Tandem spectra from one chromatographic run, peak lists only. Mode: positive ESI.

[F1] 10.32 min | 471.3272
203.1261 5
251.1231 4
289.2843 5
291.1746 6
293.1337 6
310.9046 6
314.2889 5
369.2152 5
384.2057 9
409.2498 5
450.9704 7
468.4172 4
469.3307 4
471.3287 100

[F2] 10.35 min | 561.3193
226.9468 4
334.8346 4
336.0462 3
340.9714 5
345.2364 4
361.1521 4
457.2795 2
482.6935 2
515.3032 11
515.3472 6
515.4602 3
516.3303 2
521.8768 3
524.9718 2
536.8583 4
540.9866 2
558.3786 4
559.1282 3
559.3810 100
559.5146 13
561.3250 89

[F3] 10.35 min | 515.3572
140.0682 6
243.9449 5
256.2573 8
284.2383 5
284.2645 5
285.1099 4
310.9789 4
311.1382 5
345.2390 4
426.4733 4
440.2757 6
469.3264 4
475.3044 5
482.2932 4
509.4963 4
512.3823 5
512.5018 12
513.2410 5
513.3264 10
515.3566 100

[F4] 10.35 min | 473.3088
98.9822 5
264.2962 8
399.1252 4
406.2132 4
433.9991 5
470.9862 4
471.3307 100
473.3119 48

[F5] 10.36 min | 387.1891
80.9495 17
89.0577 30
195.1333 34
254.9898 24
270.8978 25
304.9841 17
337.2082 17
341.1900 89
368.0290 21
385.2523 100
385.2985 17
385.3524 34

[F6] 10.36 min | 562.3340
166.9245 7
167.2080 6
226.1132 6
228.2012 5
254.1541 8
262.3251 6
281.2838 7
282.2770 5
285.1295 5
333.2104 6
395.6508 6
401.2037 5
429.2867 8
437.0012 8
445.2867 6
457.3042 8
515.3169 12
516.3335 7
524.9973 6
548.8070 6
554.1818 5
556.1967 6
556.5255 4
558.4021 4
559.2703 8
559.3810 100
559.5206 58
559.8572 7
560.3718 49
560.5228 9
562.3284 64

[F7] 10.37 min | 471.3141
106.9707 100
167.1441 76
175.1329 79
195.2482 55
231.1303 55
279.1960 94
334.9577 70
388.9823 55
425.1581 64
428.2855 82
432.9704 64
436.3307 55
468.9750 67
469.2943 67
469.3163 82
469.3555 61

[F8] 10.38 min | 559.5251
87.0434 100
89.0567 57
172.9775 46
279.0412 83
279.1979 77
423.0352 49
457.2766 54
459.2820 46
476.9667 54
496.2917 51
499.5207 60
515.3240 89
543.2348 77
556.4138 74
556.4878 51
557.3710 91
557.4384 94

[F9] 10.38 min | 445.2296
83.0823 28
228.9073 25
318.0024 19
319.0296 32
399.2334 23
400.2251 17
404.9763 24
426.9795 19
443.2957 100
443.3307 66

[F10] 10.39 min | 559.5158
82.9525 4
124.9339 2
132.9856 3
140.0636 2
212.1012 4
237.1387 3
251.8028 4
252.8950 4
261.1662 3
299.3013 2
310.1902 2
360.9000 3
407.7068 2
413.9385 4
457.3322 2
469.3236 5
485.2406 3
511.3531 4
513.3872 2
515.3100 5
517.3261 2
539.3355 2
552.1258 2
556.3704 5
556.8892 2
557.3816 12
557.4255 6
559.5205 100

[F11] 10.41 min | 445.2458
89.0564 7
99.0781 6
117.0876 5
124.1518 5
187.0359 4
239.0241 5
311.2941 3
397.9694 4
399.0266 3
399.2360 9
399.8715 3
407.3923 5
443.2990 36
445.2428 100

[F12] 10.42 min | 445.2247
80.9521 22
245.0259 21
399.1742 26
399.2516 64
400.2350 22
404.9746 29
442.3643 20
443.3098 100

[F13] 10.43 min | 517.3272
350.7540 5
369.2190 4
386.0649 6
412.2752 3
413.9620 6
449.4909 4
469.3421 4
470.9362 3
472.3374 6
478.9706 4
479.3401 5
514.2023 4
514.3537 5
515.0055 6
515.2502 6
515.3510 100
515.7517 6

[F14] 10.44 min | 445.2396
199.0767 4
227.1974 3
382.9689 3
399.2262 8
429.0151 3
443.2702 8
443.3072 13
445.2436 100

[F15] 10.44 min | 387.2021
85.0636 4
133.0883 8
184.8809 3
205.2021 6
218.9172 4
283.1449 4
319.1498 6
341.1946 8
385.2546 14
385.3012 7
387.1968 100

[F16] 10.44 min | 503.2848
80.9464 7
133.0864 3
158.9632 3
217.0809 4
307.1855 3
329.9058 4
354.9680 6
379.0921 4
399.2375 4
400.2365 3
415.2244 3
457.2723 11
458.2889 3
464.9587 3
474.9166 6
485.3545 5
500.4431 4
501.2776 3
501.3324 7
501.5887 3
503.2836 100

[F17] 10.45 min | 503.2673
123.0876 76
162.9647 49
337.0186 35
343.2720 51
365.1995 33
413.0050 35
418.9844 43
428.3110 37
436.9931 45
457.2212 69
457.2872 100
458.2714 35
459.1763 43
465.0145 45
478.3206 73
501.3312 86
501.3755 43

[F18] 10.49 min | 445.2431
106.9455 3
148.0047 4
149.1278 3
187.0394 3
308.9548 3
399.2343 4
404.0078 3
443.2354 3
443.2968 18
443.3381 4
445.2413 100

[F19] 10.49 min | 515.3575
90.9745 7
153.1779 5
175.0341 7
226.9474 7
228.2267 5
237.1281 4
243.9453 6
283.2635 5
334.2021 5
449.1913 6
450.9686 5
495.4516 5
509.1065 6
512.5164 9
512.9391 5
513.3422 19
513.3799 6
513.4908 5
515.3525 100

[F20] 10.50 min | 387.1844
109.0673 29
117.1121 29
131.0498 28
241.2376 19
259.1300 35
283.1529 45
339.3402 15
341.1960 59
371.2298 19
383.1147 18
384.9896 25
385.1716 19
385.2560 100
385.2932 34
385.3726 18

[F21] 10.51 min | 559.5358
87.0421 100
123.0490 26
162.9970 40
264.8088 55
298.9840 46
354.2462 42
375.2121 29
411.2431 37
424.2809 28
425.3231 34
426.0547 28
446.8024 25
449.8682 40
473.0095 58
503.2820 28
515.3129 80
556.1884 35
556.3553 35
556.4194 34
557.1787 29
557.3660 80
557.4044 26

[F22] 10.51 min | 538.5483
89.0602 3
159.9620 3
231.9933 4
271.2757 2
281.2943 17
282.2771 100
283.2856 23
284.2935 3
299.3011 18
300.3097 7
433.9798 2
479.3257 5
530.6376 3

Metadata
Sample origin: Homo sapiens
Mass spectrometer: maXis
Study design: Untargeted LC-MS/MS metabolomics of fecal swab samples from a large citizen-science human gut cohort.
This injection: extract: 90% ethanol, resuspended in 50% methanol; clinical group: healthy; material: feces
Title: AmericanGut3K dataset
